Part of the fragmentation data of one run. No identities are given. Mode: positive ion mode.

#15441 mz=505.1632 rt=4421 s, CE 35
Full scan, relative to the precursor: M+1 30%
m/z | 436.674 | 253.114 | 471.465 | 439.972 | 269.847 | 488.117 | 476.809 | 385.312 | 194.211 | 364.294 | 490.381 | 477.822
height | 100 | 93 | 54 | 41 | 30 | 26 | 25 | 24 | 22 | 21 | 20 | 16

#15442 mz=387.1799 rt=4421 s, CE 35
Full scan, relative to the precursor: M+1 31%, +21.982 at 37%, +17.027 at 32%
m/z | 369.313 | 280.894 | 119.053 | 352.392 | 235.132 | 379.059 | 126.843 | 367.019 | 298.973 | 263.174 | 223.116 | 312.959 | 199.926 | 321.105 | 165.127 | 298.294 | 303.374 | 182.967
height | 100 | 98 | 39 | 29 | 27 | 26 | 25 | 24 | 24 | 21 | 20 | 20 | 18 | 18 | 15 | 12 | 12 | 10

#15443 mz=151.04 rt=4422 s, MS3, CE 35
m/z | 123.065 | 106.742 | 80.638 | 95.196
height | 100 | 61 | 41 | 22

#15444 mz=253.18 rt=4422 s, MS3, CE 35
m/z | 238.100 | 197.265
height | 100 | 55

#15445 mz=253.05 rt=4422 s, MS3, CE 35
m/z | 151.124
height | 100

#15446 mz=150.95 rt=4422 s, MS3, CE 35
m/z | 122.967
height | 100

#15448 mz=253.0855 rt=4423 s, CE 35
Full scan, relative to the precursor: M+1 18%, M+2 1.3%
m/z | 150.964 | 151.961 | 238.232 | 239.070 | 226.198 | 236.106 | 168.034 | 128.981 | 185.189 | 211.185 | 240.199 | 194.094 | 198.138 | 225.024 | 235.210 | 190.982 | 130.020 | 182.999
height | 100 | 41 | 23 | 16 | 15 | 9 | 8 | 8 | 7 | 7 | 7 | 6 | 6 | 6 | 6 | 5 | 5 | 4

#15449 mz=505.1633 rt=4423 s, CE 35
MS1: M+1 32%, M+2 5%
m/z | 253.124 | 432.949 | 447.345 | 487.421 | 271.284 | 237.009
height | 100 | 15 | 11 | 8 | 5 | 4

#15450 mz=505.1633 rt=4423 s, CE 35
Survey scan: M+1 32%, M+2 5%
m/z | 253.984 | 487.899 | 447.478 | 474.688 | 253.140 | 470.363 | 345.171 | 455.369 | 489.276 | 475.518 | 421.070 | 452.343 | 476.390 | 242.194 | 348.298 | 399.653 | 244.125 | 404.144
height | 100 | 94 | 63 | 59 | 53 | 50 | 50 | 45 | 43 | 37 | 34 | 34 | 34 | 25 | 25 | 24 | 21 | 20

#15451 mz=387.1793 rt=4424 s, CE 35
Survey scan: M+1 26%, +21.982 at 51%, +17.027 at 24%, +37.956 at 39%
m/z | 369.313 | 280.997 | 263.125 | 297.234 | 368.175 | 233.085 | 126.981 | 370.160 | 119.013 | 378.840 | 341.222 | 265.197 | 239.202 | 301.256 | 354.935 | 215.070 | 342.201 | 144.026
height | 100 | 68 | 40 | 22 | 18 | 17 | 15 | 13 | 13 | 13 | 13 | 12 | 10 | 10 | 8 | 8 | 8 | 8

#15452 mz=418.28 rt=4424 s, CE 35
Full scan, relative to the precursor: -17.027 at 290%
m/z | 383.053 | 387.179 | 355.018 | 401.128
height | 100 | 85 | 85 | 23

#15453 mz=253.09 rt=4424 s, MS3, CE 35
m/z | 150.938 | 128.896 | 253.094 | 105.135 | 238.034 | 210.514
height | 100 | 38 | 33 | 17 | 10 | 7

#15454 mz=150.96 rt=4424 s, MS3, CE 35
m/z | 123.094 | 76.783 | 107.140
height | 100 | 59 | 51

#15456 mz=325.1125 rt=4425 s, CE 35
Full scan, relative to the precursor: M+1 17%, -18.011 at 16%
m/z | 289.058 | 269.253 | 268.242 | 259.247 | 271.034 | 307.168 | 163.084 | 315.722 | 279.235 | 287.278 | 297.226 | 247.098 | 211.041 | 252.881 | 293.009 | 206.960 | 211.974 | 165.185
height | 100 | 97 | 39 | 18 | 18 | 16 | 14 | 10 | 9 | 7 | 5 | 5 | 5 | 4 | 4 | 3 | 3 | 3

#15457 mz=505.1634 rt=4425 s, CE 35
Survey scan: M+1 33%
m/z | 253.177 | 486.593 | 343.216 | 463.875 | 477.194 | 325.218 | 487.415 | 427.150 | 469.153 | 415.226 | 386.103 | 420.770 | 367.964 | 334.230 | 472.508 | 397.335 | 165.127
height | 100 | 36 | 28 | 26 | 25 | 17 | 17 | 16 | 15 | 12 | 12 | 12 | 11 | 10 | 9 | 7 | 4

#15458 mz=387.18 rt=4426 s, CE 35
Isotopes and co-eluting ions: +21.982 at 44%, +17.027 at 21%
m/z | 369.205 | 281.107 | 233.018 | 368.292 | 144.846 | 263.142 | 203.135 | 127.057 | 331.274 | 222.989 | 378.787 | 239.033 | 224.896 | 150.187 | 189.080 | 265.298 | 285.120 | 343.216
height | 100 | 95 | 58 | 56 | 52 | 44 | 28 | 24 | 23 | 22 | 19 | 18 | 16 | 14 | 13 | 13 | 12 | 12

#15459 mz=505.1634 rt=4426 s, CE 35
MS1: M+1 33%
m/z | 254.319 | 253.186 | 487.406 | 469.907 | 488.450 | 397.430 | 382.983 | 468.102 | 448.987 | 489.271 | 412.292 | 418.904 | 497.658 | 464.848 | 356.136 | 470.652
height | 100 | 76 | 66 | 59 | 51 | 48 | 40 | 38 | 31 | 29 | 28 | 25 | 25 | 23 | 19 | 11

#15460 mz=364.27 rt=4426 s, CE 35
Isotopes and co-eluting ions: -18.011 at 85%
m/z | 346.058 | 274.135 | 347.269 | 135.010 | 203.101 | 259.313 | 328.740 | 219.240 | 282.778 | 274.937 | 310.954 | 277.099 | 335.326 | 237.218 | 122.918 | 315.160 | 109.021 | 146.957
height | 100 | 65 | 52 | 27 | 24 | 23 | 19 | 17 | 16 | 14 | 11 | 10 | 10 | 10 | 9 | 8 | 8 | 8

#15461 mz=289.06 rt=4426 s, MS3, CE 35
m/z | 253.120 | 271.128 | 144.601 | 224.981 | 259.206 | 211.191
height | 100 | 71 | 50 | 19 | 17 | 14

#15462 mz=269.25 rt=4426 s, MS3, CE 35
m/z | 213.193 | 212.139 | 252.986 | 241.180 | 120.143 | 122.055
height | 100 | 64 | 23 | 6 | 5 | 5

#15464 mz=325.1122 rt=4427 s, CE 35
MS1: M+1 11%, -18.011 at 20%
m/z | 269.155 | 288.947 | 268.255 | 307.119 | 162.834 | 271.115 | 258.805 | 288.059 | 213.139 | 108.885 | 224.905 | 267.059
height | 100 | 94 | 61 | 34 | 24 | 18 | 17 | 11 | 5 | 5 | 5 | 4

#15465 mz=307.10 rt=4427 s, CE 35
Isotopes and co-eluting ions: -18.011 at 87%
m/z | 289.085 | 144.993 | 270.926 | 242.889 | 265.218 | 216.205 | 180.976 | 163.090 | 260.878 | 187.128 | 215.053 | 290.712 | 139.041 | 223.102 | 286.067 | 263.321 | 222.169 | 278.978
height | 100 | 66 | 16 | 12 | 9 | 9 | 8 | 8 | 7 | 6 | 5 | 5 | 5 | 5 | 5 | 5 | 4 | 4

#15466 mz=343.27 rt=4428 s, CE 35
m/z | 325.316 | 307.059 | 288.989
height | 100 | 4 | 3

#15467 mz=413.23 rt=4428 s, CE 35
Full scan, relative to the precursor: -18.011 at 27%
m/z | 395.370 | 339.346 | 213.165 | 226.047 | 299.339 | 372.408 | 377.157 | 319.260 | 305.330 | 349.073 | 369.030 | 255.754 | 255.006 | 265.320 | 269.020 | 213.906 | 297.147
height | 100 | 71 | 49 | 32 | 27 | 26 | 26 | 26 | 26 | 21 | 21 | 19 | 13 | 10 | 10 | 9 | 9

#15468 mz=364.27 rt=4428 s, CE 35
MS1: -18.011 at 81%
m/z | 346.306 | 203.001 | 275.260 | 251.311 | 278.873 | 146.979 | 140.859 | 106.955 | 336.115 | 328.985 | 277.329 | 131.160 | 185.167 | 108.933 | 191.217 | 174.193 | 293.213 | 161.038
height | 100 | 41 | 30 | 25 | 22 | 19 | 18 | 17 | 17 | 17 | 14 | 14 | 14 | 13 | 12 | 11 | 10 | 9

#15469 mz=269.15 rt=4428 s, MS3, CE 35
m/z | 213.184 | 211.878 | 253.382 | 167.097
height | 100 | 46 | 10 | 6

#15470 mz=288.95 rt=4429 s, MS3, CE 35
m/z | 252.900
height | 100

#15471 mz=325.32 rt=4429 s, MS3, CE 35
m/z | 307.255 | 247.470 | 144.846 | 265.092 | 241.007 | 185.223 | 282.751 | 154.637 | 205.041 | 183.214 | 225.310 | 134.674 | 181.011 | 197.089 | 289.469 | 151.007 | 271.103
height | 100 | 35 | 11 | 10 | 10 | 9 | 9 | 8 | 8 | 8 | 7 | 7 | 6 | 6 | 6 | 5 | 5

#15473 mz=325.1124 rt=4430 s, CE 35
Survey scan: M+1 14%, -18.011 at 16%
m/z | 288.794 | 269.249 | 307.069 | 268.176 | 271.029 | 162.910 | 253.074 | 223.104 | 258.321 | 144.874 | 203.235 | 263.226 | 159.103 | 287.325
height | 100 | 58 | 43 | 31 | 27 | 9 | 8 | 7 | 6 | 4 | 4 | 4 | 3 | 3

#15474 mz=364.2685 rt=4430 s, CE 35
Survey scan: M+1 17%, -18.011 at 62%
m/z | 202.784 | 185.078 | 241.293 | 362.688 | 346.227 | 257.235 | 311.090 | 304.745 | 169.220 | 307.283 | 189.184 | 277.059 | 310.106
height | 100 | 92 | 86 | 75 | 64 | 50 | 39 | 33 | 25 | 25 | 21 | 19 | 12

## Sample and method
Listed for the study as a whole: food metagenome, blank sample
Acquired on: LTQ-FT (Thermo Fisher Scientific)
Sample: food: Honey; organism: food metagenome
Study: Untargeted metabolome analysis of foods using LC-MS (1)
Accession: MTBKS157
